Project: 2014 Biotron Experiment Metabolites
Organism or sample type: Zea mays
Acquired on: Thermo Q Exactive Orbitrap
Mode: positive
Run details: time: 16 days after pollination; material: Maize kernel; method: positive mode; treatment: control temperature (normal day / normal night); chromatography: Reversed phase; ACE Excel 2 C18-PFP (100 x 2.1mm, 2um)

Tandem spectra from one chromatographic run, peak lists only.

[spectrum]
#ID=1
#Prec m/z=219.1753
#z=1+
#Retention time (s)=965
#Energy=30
98.6973   134
102.5894   125
144.5939   111
149.3732   105
177.1280   1000
219.1750   169

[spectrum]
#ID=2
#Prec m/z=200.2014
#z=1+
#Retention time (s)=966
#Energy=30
57.0344   6
57.0708   13
71.0865   52
72.0451   30
74.0607   30
74.0971   11
85.1019   37
90.9774   25
114.0918   8
128.1071   8
130.1230   7
144.1388   11
158.1544   13
200.2015   1000

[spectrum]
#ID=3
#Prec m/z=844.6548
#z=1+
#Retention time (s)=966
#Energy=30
86.0971   44
184.0733   1000

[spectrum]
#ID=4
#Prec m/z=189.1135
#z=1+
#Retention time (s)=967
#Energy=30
106.9054   142
107.0608   488
148.0868   823
149.0236   182
172.0870   144
189.1138   1000

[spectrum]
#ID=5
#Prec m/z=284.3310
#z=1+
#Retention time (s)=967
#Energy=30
56.0924   37
60.6936   38
61.5676   41
75.6113   44
125.8219   52
184.3100   40
284.3307   1000

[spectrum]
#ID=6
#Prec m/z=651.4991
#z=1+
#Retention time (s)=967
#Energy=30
116.8922   141
117.0575   137
122.0816   130
182.0817   165
184.0741   1000
197.1760   146
266.9405   170
327.1971   597
397.2724   220

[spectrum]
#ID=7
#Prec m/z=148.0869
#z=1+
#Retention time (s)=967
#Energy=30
64.9280   236
84.0450   49
123.9646   1000
124.9682   51
148.0868   385

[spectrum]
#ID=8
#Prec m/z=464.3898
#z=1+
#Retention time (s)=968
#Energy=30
57.0707   512
59.0613   277
119.9327   272
314.7336   363
464.3877   1000

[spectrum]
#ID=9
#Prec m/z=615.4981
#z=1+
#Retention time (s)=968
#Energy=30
55.0551   169
57.0707   191
67.0552   560
69.0708   522
79.0550   232
81.0705   1000
83.0862   407
91.0548   168
93.0705   411
95.0862   996
97.1019   265
105.0703   178
107.0862   384
109.1017   696
119.0860   302
121.1017   548
123.1173   394
131.0853   196
133.1012   360
135.1171   459
137.1327   174
145.1014   279
147.1172   372
149.1332   411
151.1485   161
159.1172   245
161.1323   240
163.1483   255
173.1328   230
175.1482   213
187.1492   162
261.2214   319
335.2554   180
337.2760   344
597.4916   164
615.5037   402

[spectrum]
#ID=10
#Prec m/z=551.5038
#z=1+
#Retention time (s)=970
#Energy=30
56.0089   109
57.0709   883
67.0550   146
69.0709   221
71.0866   1000
73.0673   117
81.0707   479
83.0865   298
85.1020   538
92.0550   111
95.0863   786
109.1015   454
123.1177   171
167.9943   113
200.8065   129
272.2266   112
318.8876   129
458.5161   136

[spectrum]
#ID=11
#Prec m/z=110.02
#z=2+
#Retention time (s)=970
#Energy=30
87.0049   1000
87.5060   47
96.0102   339
98.5129   121
113.9645   211
131.9747   156

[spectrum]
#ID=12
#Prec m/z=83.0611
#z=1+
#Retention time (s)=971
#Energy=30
51.9129   228
52.5699   240
53.9753   240
65.6202   258
83.0611   1000

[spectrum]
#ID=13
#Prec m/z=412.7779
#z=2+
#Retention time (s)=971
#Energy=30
70.5190   148
77.0960   153
80.7385   172
86.0971   286
92.3222   170
180.4850   178
200.9711   177
215.4452   165
218.7318   183
319.1933   348
337.2052   1000
338.2101   194
506.3649   624

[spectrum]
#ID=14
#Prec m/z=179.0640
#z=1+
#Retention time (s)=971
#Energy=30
139.0986   64
173.7898   71
179.0640   1000

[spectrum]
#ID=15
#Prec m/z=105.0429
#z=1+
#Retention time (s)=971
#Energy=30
58.0661   148
60.0816   146
64.0168   1000

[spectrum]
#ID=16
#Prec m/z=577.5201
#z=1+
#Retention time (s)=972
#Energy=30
55.0551   130
57.0708   1000
67.0552   396
69.0708   564
71.0865   540
75.9337   102
76.1097   105
81.0705   683
83.0864   443
85.1019   418
89.9253   97
95.0862   872
97.1019   448
109.1013   413
121.1015   114
123.1173   151
244.8648   116
543.5867   110

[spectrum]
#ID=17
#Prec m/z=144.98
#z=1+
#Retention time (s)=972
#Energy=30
59.0614   43
62.9299   181
121.9665   1000
144.9827   112

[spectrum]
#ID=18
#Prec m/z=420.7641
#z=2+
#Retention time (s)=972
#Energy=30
59.2281   44
61.2864   42
86.0971   573
92.1071   48
125.0003   80
149.0238   40
163.0156   79
184.0746   80
287.8543   50
333.1515   81
335.1672   1000
336.1688   191
351.1601   68
447.2905   93
502.3275   104
506.3620   721
507.3658   211

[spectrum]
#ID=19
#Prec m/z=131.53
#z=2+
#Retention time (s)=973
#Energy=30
77.9993   57
87.0047   1000
87.5062   94
88.0050   562
89.0028   163
96.0102   237
97.0103   894
98.0080   269
98.5129   341
99.5129   452
100.5108   174
106.0155   118
108.5180   222
109.5159   58
111.0208   97
113.9643   141
115.9648   87
116.9727   45
133.9752   120
138.9802   61

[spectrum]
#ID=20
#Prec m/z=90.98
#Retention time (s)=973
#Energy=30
51.1724   475
53.9992   470
55.3305   493
59.8649   458
66.7142   510
67.1317   574
72.0816   1000
85.0964   526

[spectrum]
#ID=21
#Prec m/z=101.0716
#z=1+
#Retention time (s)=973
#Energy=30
59.0613   423
60.0452   1000

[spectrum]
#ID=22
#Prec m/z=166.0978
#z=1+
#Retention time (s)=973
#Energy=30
83.0609   43
84.9604   54
107.0607   156
124.0873   1000
125.0712   71
125.0824   161
125.0904   50
148.0870   205
166.0979   345

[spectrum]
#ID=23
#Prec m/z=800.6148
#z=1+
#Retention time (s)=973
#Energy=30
86.0970   82
184.0735   1000

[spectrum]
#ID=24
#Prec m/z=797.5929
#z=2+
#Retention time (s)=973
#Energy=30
124.9996   41
146.9819   185
184.0741   1000
603.5370   59
625.5158   135

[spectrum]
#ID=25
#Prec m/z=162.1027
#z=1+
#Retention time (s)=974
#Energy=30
53.9447   76
108.0612   91
122.0714   81
162.1021   1000

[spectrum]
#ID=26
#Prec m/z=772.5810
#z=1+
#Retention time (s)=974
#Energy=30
86.0971   63
125.0002   40
184.0735   1000

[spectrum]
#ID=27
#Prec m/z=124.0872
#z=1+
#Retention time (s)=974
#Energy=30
83.0610   57
84.0451   29
107.0609   23
124.0872   1000

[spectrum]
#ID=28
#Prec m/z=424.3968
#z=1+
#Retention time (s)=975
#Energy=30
112.8707   37
149.0238   59
234.7719   40
270.2094   43
424.3981   1000

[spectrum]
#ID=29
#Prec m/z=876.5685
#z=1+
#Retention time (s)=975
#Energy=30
86.0970   391
146.9821   1000
603.5376   261
604.5469   42
625.5175   582
626.5219   130

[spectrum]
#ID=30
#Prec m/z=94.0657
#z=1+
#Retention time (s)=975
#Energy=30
54.0348   184
71.0299   65
92.0993   52
94.0657   1000

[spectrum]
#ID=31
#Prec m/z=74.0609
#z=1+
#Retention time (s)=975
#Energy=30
56.0504   495
57.0344   220
63.9815   27
74.0608   1000

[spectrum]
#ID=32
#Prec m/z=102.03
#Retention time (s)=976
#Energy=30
59.0614   470
60.0453   1000
61.0487   50

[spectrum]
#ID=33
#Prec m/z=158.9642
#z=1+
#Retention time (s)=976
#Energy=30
72.0451   463
90.9775   1000
95.0862   128
114.0555   145

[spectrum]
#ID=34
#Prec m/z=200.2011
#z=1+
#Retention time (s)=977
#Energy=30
57.0708   15
61.0328   6
64.9783   6
71.0864   64
72.0451   36
74.0608   35
74.0925   8
85.1019   32
90.9773   27
114.0919   14
130.1228   8
144.1389   7
158.1541   15
200.2015   1000

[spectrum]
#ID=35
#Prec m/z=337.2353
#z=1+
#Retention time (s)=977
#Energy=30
55.0553   266
67.0550   287
69.0707   358
81.0708   547
83.0867   279
95.0862   834
109.1016   458
149.0719   445
153.8162   218
241.8080   250
337.2352   1000

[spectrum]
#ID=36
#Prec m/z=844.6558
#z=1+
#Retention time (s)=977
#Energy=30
86.0970   43
184.0734   1000

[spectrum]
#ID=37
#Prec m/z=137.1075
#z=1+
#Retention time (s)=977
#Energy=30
68.9605   35
68.9641   35
94.0659   71
95.0615   44
96.0444   39
97.0771   50
109.0765   40
114.9825   38
137.1076   1000

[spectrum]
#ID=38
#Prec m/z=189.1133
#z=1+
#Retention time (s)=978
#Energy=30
107.0609   247
148.0869   656
149.0237   201
189.1135   1000

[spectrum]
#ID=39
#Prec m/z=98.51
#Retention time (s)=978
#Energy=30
57.0456   1000
58.0296   40

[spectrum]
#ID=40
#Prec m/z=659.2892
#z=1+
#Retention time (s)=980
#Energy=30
227.9504   461
283.7143   460
622.8459   641
659.2921   1000
